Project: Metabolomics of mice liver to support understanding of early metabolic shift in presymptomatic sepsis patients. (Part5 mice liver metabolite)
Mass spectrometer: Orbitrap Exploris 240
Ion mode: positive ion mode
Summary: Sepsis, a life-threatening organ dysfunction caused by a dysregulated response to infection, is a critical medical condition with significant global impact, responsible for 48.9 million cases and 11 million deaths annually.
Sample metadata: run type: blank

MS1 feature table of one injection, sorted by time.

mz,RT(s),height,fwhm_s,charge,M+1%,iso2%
114.091,256,2.3e5,15,-,-,-
254.139,256,1.3e5,4,1,12,-
217.101,256,2.6e4,64,-,-,-
127.073,256,2.2e4,17,-,-,-
120.057,256,2.0e4,4,-,-,-
365.790,256,2.0e4,34,-,-,-
125.032,256,3.1e4,9,-,-,-
383.801,256,2.2e4,28,-,-,-
141.066,256,1.9e4,79,-,-,-
148.977,257,2.0e5,74,-,-,-
118.966,257,1.7e5,45,-,-,-
295.891,257,6.3e4,81,-,-,-
137.046,257,4.6e4,4,-,-,-
178.123,257,4.0e4,13,-,-,-
279.055,257,3.8e4,7,-,-,-
324.053,257,3.2e4,7,-,-,-
418.811,257,3.1e4,26,-,-,-
123.117,257,1.9e4,196,-,-,-
73.969,258,2.7e5,7,-,-,-
119.959,258,1.6e5,172,-,-,-
90.055,258,5.2e4,339,-,-,-
165.055,258,4.1e4,8,-,-,-
192.972,258,4.1e4,163,-,-,-
102.972,258,3.1e4,24,-,-,-
466.818,258,2.7e4,24,-,-,-
675.250,258,2.4e4,4,-,-,-
167.082,258,2.0e4,36,-,-,-
466.723,258,1.9e4,39,-,-,-
284.884,258,1.8e4,37,-,-,-
114.091,258,2.3e5,4,-,-,-
225.126,258,9.5e4,6,-,-,-
168.095,258,5.5e4,13,-,-,-
120.058,258,4.0e4,3,-,-,-
521.721,258,2.6e4,207,-,-,-
251.201,258,2.3e4,16,-,-,-
85.065,258,2.2e4,31,-,-,-
115.039,258,2.1e4,20,-,-,-
267.885,258,2.0e4,194,-,-,-
121.065,258,2.0e4,29,-,-,-
239.200,258,1.8e4,39,-,-,-
112.076,258,1.8e4,8,-,-,-
124.039,259,3.4e4,323,-,-,-
326.053,259,2.2e4,3,-,-,-
142.086,259,1.8e4,24,-,-,-
142.098,260,2.6e4,12,-,-,-
431.819,260,1.0e5,79,-,-,-
93.055,260,5.5e4,11,-,-,-
181.026,260,3.8e4,3,-,-,-
370.295,260,2.9e4,70,-,-,-
509.720,260,2.3e4,39,-,-,-
166.107,260,1.8e4,4,-,-,-
119.959,261,1.5e5,125,-,-,-
101.107,261,3.7e4,20,-,-,-
205.047,261,2.8e4,14,-,-,-
114.091,262,2.1e5,3,-,-,-
75.044,262,1.0e5,14,-,-,-
184.118,262,4.8e4,12,-,-,-
267.896,262,2.7e4,78,-,-,-
180.087,262,1.9e4,44,-,-,-
146.118,263,4.0e5,10,1,9,-
119.070,263,7.0e4,13,-,-,-
583.745,263,1.9e4,39,-,-,-
100.039,265,2.3e4,85,-,-,-
150.091,266,3.9e4,10,-,-,-
110.060,266,2.4e4,118,-,-,-
260.878,268,3.1e4,64,-,-,-
297.242,268,2.1e4,95,-,-,-
114.055,270,6.1e4,341,-,-,-
192.159,270,2.9e4,16,-,-,-
258.901,270,2.2e4,78,-,-,-
192.138,272,2.0e4,5,-,-,-
511.200,272,6.9e4,3,-,-,-
513.678,272,3.8e4,4,-,-,-
206.121,272,2.6e4,10,-,-,-
429.824,273,2.8e4,68,-,-,-
130.050,274,4.3e4,38,-,-,-
297.279,274,2.0e4,22,-,-,-
227.201,274,1.9e4,224,-,-,-
430.823,275,2.0e4,35,-,-,-
268.154,277,4.8e4,9,-,-,-
109.076,277,3.4e4,26,-,-,-
241.128,277,2.8e4,14,-,-,-
184.075,277,1.9e4,5,-,-,-
123.080,277,1.9e4,8,-,-,-
153.102,277,1.9e4,8,-,-,-
112.051,277,1.2e5,13,-,-,-
485.811,277,7.2e4,85,1,25,-
422.804,277,4.1e4,85,-,-,-
277.881,277,2.7e4,79,-,-,-
190.988,277,2.4e4,80,-,-,-
115.087,277,1.9e4,67,-,-,-
433.818,277,1.9e4,31,-,-,-
152.057,278,3.6e4,19,-,-,-
566.718,278,2.2e4,86,-,-,-
432.820,279,2.0e4,69,-,-,-
267.232,279,1.9e4,221,-,-,-
114.063,279,1.9e4,17,-,-,-
426.798,279,1.9e4,9,-,-,-
266.139,279,5.6e4,15,-,-,-
150.055,279,2.4e4,38,-,-,-
210.112,280,1.8e5,9,1,13,-
96.044,280,1.7e5,41,-,-,-
126.055,280,4.5e4,264,-,-,-
237.221,280,3.2e4,244,-,-,-
202.180,281,2.8e5,8,1,10,-
149.081,281,9.2e4,21,-,-,-
171.063,281,4.1e4,3,-,-,-
166.086,282,3.5e4,19,-,-,-
110.096,282,2.1e4,20,-,-,-
143.107,282,1.8e4,27,-,-,-
129.052,282,3.2e4,18,-,-,-
282.170,282,3.0e4,14,-,-,-
124.097,282,3.0e4,20,-,-,-
294.920,282,2.8e4,84,-,-,-
272.258,282,2.2e4,244,-,-,-
252.123,284,1.8e5,9,1,16,-
250.144,284,1.6e5,8,1,20,-
104.107,284,2.6e4,44,-,-,-
391.284,284,2.0e4,52,-,-,-
163.061,285,3.5e4,9,-,-,-
263.110,285,2.2e4,15,-,-,-
135.044,285,5.6e4,9,-,-,-
158.154,286,1.5e5,15,1,14,-
172.170,286,7.8e4,8,-,-,-
170.081,286,4.4e4,19,-,-,-
195.115,286,2.6e4,7,-,-,-
235.119,286,2.0e4,11,-,-,-
156.113,286,2.0e4,17,-,-,-
127.075,286,1.8e4,9,-,-,-
123.092,287,9.3e4,22,-,-,-
139.050,287,7.8e4,21,-,-,-
121.040,287,5.2e4,16,-,-,-
264.123,287,3.2e4,12,-,-,-
155.082,287,1.9e4,57,-,-,-
495.741,287,2.9e4,77,-,-,-
172.133,288,2.3e4,70,-,-,-
129.102,288,1.9e4,63,-,-,-
212.113,289,2.5e4,40,-,-,-
178.107,289,2.2e4,15,-,-,-
236.128,290,3.1e5,12,1,16,-
166.123,290,2.1e4,12,-,-,-
160.097,290,1.9e4,44,-,-,-
177.076,290,8.3e4,19,-,-,-
192.087,290,4.5e4,9,-,-,-
163.123,292,3.2e4,8,-,-,-
164.107,292,2.2e4,6,-,-,-
135.065,293,2.2e4,26,-,-,-
217.068,294,1.0e5,18,-,-,-
218.139,294,2.4e4,8,-,-,-
366.798,294,1.8e4,26,-,-,-
160.108,295,3.8e4,12,-,-,-
532.710,295,1.9e4,34,-,-,-
117.055,296,1.2e5,22,-,-,-
238.144,297,3.2e5,14,-,-,-
135.102,297,4.2e4,4,-,-,-
117.091,297,2.6e4,7,-,-,-
280.154,297,2.1e4,22,-,-,-
74.060,298,2.5e5,61,-,-,-
216.085,298,5.1e4,175,-,-,-
157.047,298,2.3e4,22,-,-,-
129.054,298,2.1e4,14,-,-,-
99.055,298,2.0e4,85,-,-,-
168.102,298,3.4e4,14,-,-,-
187.058,298,1.9e4,3,-,-,-
178.123,299,1.2e5,11,1,13,-
156.138,300,2.9e4,20,-,-,-
270.279,300,1.9e4,42,-,-,-
166.072,300,2.1e4,20,-,-,-
159.013,301,1.0e5,112,-,-,-
225.124,302,2.2e4,16,-,-,-
282.170,303,6.2e4,7,-,-,-
417.840,303,2.9e4,67,-,-,-
199.128,303,6.3e4,3,-,-,-
283.174,303,2.1e4,18,-,-,-
181.107,304,3.8e4,12,-,-,-
245.100,305,4.2e5,15,1,11,-
98.060,305,3.5e4,131,-,-,-
160.989,307,3.4e4,5,-,-,-
129.054,307,3.0e4,7,-,-,-
271.227,307,2.7e4,72,-,-,-
179.000,307,2.6e4,4,-,-,-
187.096,307,2.3e4,26,-,-,-
149.074,307,2.3e4,8,-,-,-
176.092,308,1.8e4,11,-,-,-
517.778,308,3.5e4,58,-,-,-
85.101,308,3.1e4,325,-,-,-
281.247,308,2.6e4,103,-,-,-
97.065,308,2.2e4,45,-,-,-
125.071,308,2.1e4,90,-,-,-
173.078,309,9.6e4,11,-,-,-
149.961,309,9.5e4,134,-,-,-
168.123,309,9.0e4,10,-,-,-
499.828,309,2.6e4,43,-,-,-
248.901,310,4.9e4,86,-,-,-
217.106,310,3.0e4,6,-,-,-
212.149,310,2.5e4,3,-,-,-
297.061,310,1.9e4,4,-,-,-
224.122,310,1.1e5,28,-,-,-
269.211,310,2.7e4,99,-,-,-
235.169,310,1.9e4,27,-,-,-
284.884,310,1.8e4,9,-,-,-
187.155,311,5.2e4,6,-,-,-
205.107,311,1.8e4,11,-,-,-
236.128,312,2.8e5,10,1,16,-
182.058,312,2.1e4,11,-,-,-
99.044,313,2.0e5,4,-,-,-
71.049,313,4.3e4,22,-,-,-
173.029,314,3.4e4,117,-,-,-
149.060,314,1.8e4,4,-,-,-
187.144,314,1.8e4,17,-,-,-
254.160,315,2.6e4,22,-,-,-
217.100,315,2.3e4,27,-,-,-
186.149,315,2.2e4,11,-,-,-
158.118,315,2.0e4,29,-,-,-
391.284,315,1.9e4,25,-,-,-
139.075,315,1.9e4,13,-,-,-
521.773,315,1.9e4,45,-,-,-
206.102,315,2.0e4,5,-,-,-
264.159,316,5.8e4,4,-,-,-
122.974,316,3.4e4,68,-,-,-
137.036,316,2.1e4,4,-,-,-
165.031,317,2.7e5,8,1,6,-
282.114,317,1.0e5,4,-,-,-
103.979,317,4.8e4,117,-,-,-
127.015,317,2.7e4,6,-,-,-
166.050,317,2.6e4,27,-,-,-
167.972,317,2.6e4,65,-,-,-
563.222,317,2.5e4,3,-,-,-
129.054,317,2.5e4,10,-,-,-
296.899,317,2.2e4,52,-,-,-
376.820,317,1.8e4,17,-,-,-
152.057,318,1.1e5,6,-,-,-
131.070,318,1.1e5,25,-,-,-
240.144,318,1.1e5,7,-,-,-
481.817,318,2.7e4,58,-,-,-
134.997,318,2.3e4,40,-,-,-
89.079,318,1.8e4,58,-,-,-
77.965,318,1.8e4,22,-,-,-
261.074,318,4.1e4,7,-,-,-
431.777,318,3.3e4,63,-,-,-
141.091,318,2.4e4,79,-,-,-
149.985,318,2.2e4,43,-,-,-
103.075,318,2.0e4,68,-,-,-
265.253,318,1.9e4,42,-,-,-
87.080,319,2.4e4,32,-,-,-
267.232,319,2.1e4,19,-,-,-
101.096,319,2.1e4,32,-,-,-
177.993,319,1.9e4,19,-,-,-
184.060,320,3.2e4,16,-,-,-
355.289,320,2.6e4,244,-,-,-
169.097,320,2.2e4,45,-,-,-
122.096,320,9.6e4,9,-,-,-
142.086,320,2.7e4,29,-,-,-
203.053,320,2.0e4,18,-,-,-
101.107,320,1.9e4,9,-,-,-
116.107,321,3.1e4,30,-,-,-
172.141,321,2.4e4,98,-,-,-
250.144,323,2.8e5,7,1,14,-
276.108,323,1.6e5,10,1,14,-
186.076,323,3.5e4,12,-,-,-
158.081,323,2.1e4,72,-,-,-
132.138,325,4.5e4,12,-,-,-
247.115,325,4.1e4,8,-,-,-
268.104,326,3.6e5,7,1,12,-
115.037,326,4.6e4,38,-,-,-
460.780,326,2.8e4,56,-,-,-
185.092,326,2.8e4,10,-,-,-
90.977,326,2.7e4,18,-,-,-
119.019,326,2.3e4,61,-,-,-
125.107,326,2.0e4,8,-,-,-
282.222,326,1.9e4,88,-,-,-
170.129,326,2.3e4,7,-,-,-
138.128,327,3.9e4,21,-,-,-
378.813,327,2.9e4,48,-,-,-
283.175,327,2.2e4,3,-,-,-
364.834,327,2.0e4,19,-,-,-
83.049,328,2.4e4,58,-,-,-
168.919,328,2.3e4,12,-,-,-
178.123,329,5.5e4,7,-,-,-
282.170,329,4.2e4,6,-,-,-
236.072,329,4.0e4,62,-,-,-
252.109,329,3.6e5,6,-,-,-
256.175,329,1.7e5,3,-,-,-
136.062,329,1.3e5,7,-,-,-
239.149,330,2.2e5,3,-,-,-
569.098,331,6.9e4,3,-,-,-
175.036,331,6.7e4,342,-,-,-
71.086,331,4.3e4,89,-,-,-
131.951,331,3.3e4,58,-,-,-
197.173,331,2.9e4,7,-,-,-
305.179,331,2.5e4,96,-,-,-
175.134,331,2.8e5,3,-,-,-
138.093,331,2.3e5,3,-,-,-
446.182,331,1.8e5,3,-,-,-
109.092,331,1.8e5,3,-,-,-
113.087,331,1.3e5,2,-,-,-
136.081,331,1.2e5,3,-,-,-
296.043,331,1.2e5,4,-,-,-
423.167,331,1.2e5,3,-,-,-
258.089,331,1.1e5,3,-,-,-
391.996,331,1.0e5,4,-,-,-
315.064,331,9.4e4,3,-,-,-
291.064,331,9.2e4,3,-,-,-
110.098,331,8.9e4,3,-,-,-
108.086,331,8.7e4,2,-,-,-
155.097,331,8.6e4,3,-,-,-
156.126,331,6.6e4,3,-,-,-
305.080,331,5.7e4,3,-,-,-
243.195,331,3.8e4,132,-,-,-
468.164,331,3.4e4,3,-,-,-
264.032,331,3.4e4,3,-,-,-
77.965,331,2.9e4,5,-,-,-
97.101,331,2.6e4,59,-,-,-
126.118,332,4.1e5,3,-,-,-
400.178,332,1.3e5,3,-,-,-
195.112,332,1.3e5,3,-,-,-
406.012,332,8.0e4,3,-,-,-
273.055,332,6.6e4,3,-,-,-
868.342,332,6.6e4,4,-,-,-
391.013,332,5.8e4,3,-,-,-
218.100,332,5.6e4,3,-,-,-
269.248,332,5.0e4,333,-,-,-
519.917,332,4.7e4,4,-,-,-
405.004,332,4.6e4,3,-,-,-
201.123,332,4.2e4,7,-,-,-
148.973,332,4.0e4,118,-,-,-
97.040,332,3.4e4,188,-,-,-
182.009,332,3.1e4,84,-,-,-
172.124,333,1.4e5,3,-,-,-
441.973,333,4.6e4,5,-,-,-
265.079,333,1.2e5,4,-,-,-
169.134,333,2.7e4,4,-,-,-
160.097,333,1.9e4,18,-,-,-
191.091,334,4.6e4,3,-,-,-
127.050,334,4.4e4,7,-,-,-
103.039,334,2.7e4,8,-,-,-
282.170,334,2.2e4,6,-,-,-
240.144,334,2.1e4,11,-,-,-
208.133,335,2.6e5,6,1,15,-
209.102,335,2.5e5,4,-,-,-
163.096,335,7.4e4,4,-,-,-
231.084,335,6.8e4,4,-,-,-
203.223,335,2.7e4,36,-,-,-
247.115,335,7.4e4,3,-,-,-
252.123,336,2.2e4,24,-,-,-
470.812,337,3.3e4,44,-,-,-
127.075,337,2.8e4,13,-,-,-
138.091,337,2.4e4,6,-,-,-
265.253,337,2.4e4,32,-,-,-
165.031,337,1.9e4,6,-,-,-
222.149,337,2.3e5,4,1,13,-
241.154,337,5.2e4,6,-,-,-
363.790,337,4.6e4,67,-,-,-
262.877,337,2.6e4,48,-,-,-
400.800,337,2.2e4,23,-,-,-
223.144,337,2.0e4,4,-,-,-
264.159,338,1.4e5,4,-,-,-
431.819,338,5.0e4,27,-,-,-
136.112,339,7.5e4,12,-,-,-
128.143,339,4.8e4,6,-,-,-
261.893,339,2.6e4,27,-,-,-
302.196,340,1.2e5,4,-,-,-
100.112,340,1.1e5,170,-,-,-
155.082,340,1.8e4,7,-,-,-
265.889,340,3.4e4,78,-,-,-
101.107,340,2.3e4,16,-,-,-
146.938,340,2.3e4,28,-,-,-
417.840,340,2.1e4,22,-,-,-
127.039,340,1.9e4,28,-,-,-
159.065,340,1.8e4,9,-,-,-
217.105,341,2.5e5,4,-,-,-
177.112,341,2.3e5,4,-,-,-
212.149,341,5.3e4,4,-,-,-
127.075,341,4.9e4,14,-,-,-
81.954,341,2.7e4,34,-,-,-
495.741,341,2.6e4,36,-,-,-
230.890,341,2.1e4,17,-,-,-
391.284,342,1.8e4,21,-,-,-
152.100,342,1.8e4,13,-,-,-
263.196,342,2.4e4,5,-,-,-
346.009,342,2.2e4,14,-,-,-
318.191,343,9.7e4,3,-,-,-
233.102,344,2.8e4,13,-,-,-
185.081,344,2.2e4,17,-,-,-
165.031,344,2.0e4,18,-,-,-
140.071,344,2.0e4,3,-,-,-
273.094,345,2.0e4,9,-,-,-
111.080,345,1.9e4,12,-,-,-
300.202,345,3.2e5,4,-,-,-
283.175,345,1.9e5,4,-,-,-
73.028,345,4.8e4,24,-,-,-
179.091,345,4.3e4,8,-,-,-
139.965,346,2.3e4,32,-,-,-
146.974,346,2.0e4,24,-,-,-
664.786,347,1.4e5,4,2,55,-
220.133,347,4.5e4,13,-,-,-
467.801,347,4.1e4,21,-,-,-
149.972,347,3.9e4,138,-,-,-
381.800,347,3.4e4,52,-,-,-
96.982,347,2.5e4,27,-,-,-
